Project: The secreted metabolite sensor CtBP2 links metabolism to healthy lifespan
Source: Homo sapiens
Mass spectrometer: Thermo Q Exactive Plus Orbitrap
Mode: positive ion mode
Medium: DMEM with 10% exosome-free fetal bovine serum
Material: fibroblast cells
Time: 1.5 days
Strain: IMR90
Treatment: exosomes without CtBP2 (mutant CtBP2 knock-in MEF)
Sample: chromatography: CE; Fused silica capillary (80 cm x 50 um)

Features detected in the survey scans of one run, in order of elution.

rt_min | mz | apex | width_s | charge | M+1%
4.39 | 156.014 | 4.8e4 | 2 | - | -
4.39 | 145.034 | 4.6e4 | 3 | - | -
4.39 | 122.003 | 4.3e4 | 2 | - | -
4.39 | 159.050 | 3.9e4 | 2 | - | -
4.39 | 160.993 | 3.8e4 | 2 | - | -
4.39 | 123.020 | 2.6e4 | 3 | - | -
4.39 | 287.959 | 2.5e4 | 2 | - | -
4.39 | 175.045 | 2.3e4 | 4 | - | -
4.39 | 241.999 | 2.3e4 | 2 | - | -
4.39 | 149.002 | 1.8e4 | 2 | - | -
4.39 | 690.000 | 1.6e4 | 4 | - | -
4.40 | 263.009 | 1.4e5 | 3 | 1 | 24
4.40 | 70.980 | 1.1e5 | 3 | - | -
4.40 | 69.983 | 9.7e4 | 2 | - | -
4.40 | 122.020 | 7.6e4 | 3 | - | -
4.40 | 182.962 | 7.4e4 | 3 | - | -
4.40 | 414.954 | 6.0e4 | 2 | 1 | 44
4.40 | 333.964 | 5.7e4 | 2 | - | -
4.40 | 286.958 | 5.3e4 | 3 | - | -
4.40 | 91.024 | 5.1e4 | 3 | - | -
4.40 | 129.020 | 4.9e4 | 4 | - | -
4.40 | 161.029 | 4.4e4 | 4 | - | -
4.40 | 143.035 | 4.0e4 | 3 | - | -
4.40 | 116.142 | 4.0e4 | 2 | - | -
4.40 | 400.938 | 3.8e4 | 2 | - | -
4.40 | 195.053 | 3.8e4 | 4 | - | -
4.40 | 251.010 | 3.4e4 | 2 | - | -
4.40 | 236.994 | 3.2e4 | 2 | - | -
4.40 | 307.035 | 2.9e4 | 2 | - | -
4.40 | 184.959 | 2.8e4 | 2 | - | -
4.40 | 428.933 | 2.8e4 | 2 | - | -
4.40 | 122.024 | 2.8e4 | 3 | - | -
4.40 | 109.034 | 2.3e4 | 4 | - | -
4.40 | 402.936 | 2.3e4 | 2 | - | -
4.40 | 173.066 | 2.3e4 | 2 | - | -
4.40 | 222.978 | 2.2e4 | 2 | - | -
4.40 | 401.939 | 2.0e4 | 2 | - | -
4.40 | 122.096 | 1.9e4 | 284 | - | -
4.40 | 256.015 | 1.8e4 | 2 | - | -
4.40 | 101.004 | 1.7e4 | 3 | - | -
4.40 | 287.097 | 1.7e4 | 4 | - | -
4.40 | 524.903 | 1.6e4 | 2 | - | -
4.41 | 163.045 | 1.3e5 | 3 | 1 | 7
4.41 | 160.045 | 1.3e5 | 3 | 1 | 7
4.41 | 332.963 | 1.3e5 | 2 | - | -
4.41 | 146.030 | 8.7e4 | 4 | 1 | 12
4.41 | 277.025 | 7.5e4 | 3 | - | -
4.41 | 360.994 | 6.2e4 | 2 | - | -
4.41 | 348.976 | 6.0e4 | 3 | - | -
4.41 | 180.041 | 5.6e4 | 2 | - | -
4.41 | 334.961 | 5.6e4 | 3 | - | -
4.41 | 177.060 | 3.3e4 | 3 | - | -
4.41 | 279.023 | 2.9e4 | 2 | - | -
4.41 | 123.050 | 2.8e4 | 3 | - | -
4.41 | 174.024 | 2.8e4 | 4 | - | -
4.41 | 191.076 | 2.7e4 | 3 | - | -
4.41 | 167.058 | 2.6e4 | 3 | - | -
4.41 | 69.113 | 2.4e4 | 3 | - | -
4.41 | 248.994 | 2.0e4 | 4 | - | -
4.41 | 708.013 | 2.0e4 | 4 | - | -
4.41 | 101.005 | 1.8e4 | 4 | - | -
4.41 | 174.061 | 1.7e4 | 3 | - | -
4.41 | 164.040 | 1.6e4 | 3 | - | -
4.41 | 623.032 | 1.3e5 | 13 | 1 | 19
4.41 | 150.030 | 7.1e4 | 4 | 1 | 11
4.41 | 102.012 | 6.3e4 | 3 | - | -
4.41 | 196.996 | 3.5e4 | 5 | - | -
4.41 | 181.001 | 2.4e4 | 3 | - | -
4.41 | 129.003 | 2.2e4 | 4 | - | -
4.41 | 73.013 | 2.1e4 | 3 | - | -
4.41 | 264.949 | 1.9e4 | 3 | - | -
4.41 | 722.029 | 1.9e4 | 4 | - | -
4.41 | 96.936 | 1.3e4 | 3 | - | -
4.42 | 177.024 | 4.3e4 | 4 | - | -
4.42 | 132.014 | 3.6e4 | 4 | - | -
4.42 | 273.118 | 1.8e4 | 3 | - | -
4.42 | 119.026 | 1.6e4 | 3 | - | -
4.42 | 203.076 | 1.4e4 | 5 | - | -
4.42 | 116.143 | 1.2e4 | 2 | - | -
4.43 | 124.014 | 1.4e5 | 4 | 1 | 12
4.43 | 182.980 | 6.2e4 | 5 | - | -
4.43 | 132.958 | 4.4e4 | 4 | - | -
4.43 | 69.983 | 3.8e4 | 2 | - | -
4.43 | 194.056 | 2.3e4 | 4 | - | -
4.43 | 191.040 | 1.7e4 | 4 | - | -
4.43 | 243.099 | 1.7e4 | 5 | - | -
4.43 | 253.083 | 1.4e4 | 5 | - | -
4.43 | 653.071 | 1.2e4 | 4 | - | -
4.45 | 88.112 | 3.9e4 | 237 | - | -
4.49 | 85.026 | 1.8e4 | 17 | - | -
4.56 | 168.979 | 7.7e4 | 12 | - | -
4.56 | 164.984 | 4.3e4 | 10 | - | -
4.56 | 124.014 | 3.6e4 | 2 | - | -
4.56 | 138.107 | 2.5e4 | 3 | - | -
4.56 | 167.022 | 2.0e4 | 4 | - | -
4.56 | 196.974 | 1.4e4 | 6 | - | -
4.56 | 182.958 | 1.4e4 | 12 | - | -
4.56 | 139.033 | 1.2e4 | 2 | - | -
4.57 | 61.028 | 7.9e4 | 10 | - | -
4.57 | 149.972 | 3.7e4 | 2 | - | -
